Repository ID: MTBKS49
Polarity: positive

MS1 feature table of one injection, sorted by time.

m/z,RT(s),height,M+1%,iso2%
140.980,920,5.3e1,-,-
600.429,920,4.1e1,-,-
655.283,920,1.4e2,-,-
573.486,920,8.3e1,-,-
693.296,920,6.6e1,-,-
432.262,920,5.3e1,-,-
688.291,920,4.8e1,-,-
599.500,920,4.3e1,-,-
545.420,920,4.3e1,-,-
715.208,920,4.2e1,-,-
675.296,921,2.2e2,41,-
611.289,921,2.2e2,-,-
584.445,921,1.3e2,47,-
727.506,921,7.4e1,-,-
767.484,921,5.7e1,-,-
184.985,921,4.4e1,-,-
740.490,921,4.1e1,-,-
691.293,921,9.8e1,-,-
692.316,921,6.0e1,-,-
754.502,922,8.0e1,-,-
573.495,922,6.8e1,-,-
743.484,922,6.1e1,-,-
671.271,922,5.7e1,-,-
656.291,922,5.2e1,-,-
725.349,922,7.7e1,-,-
746.488,922,5.6e1,-,-
709.357,923,1.3e2,-,-
781.502,923,7.0e1,-,-
177.055,923,5.7e1,-,-
700.470,923,5.6e1,-,-
743.450,923,5.6e1,-,-
675.308,923,1.5e2,-,-
801.467,923,1.4e2,-,-
705.432,923,1.0e2,62,-
780.538,923,8.6e1,-,-
719.419,923,4.5e1,-,-
759.433,924,9.4e1,-,-
745.490,924,9.2e1,-,-
607.293,924,8.2e1,-,-
609.412,924,7.5e1,-,-
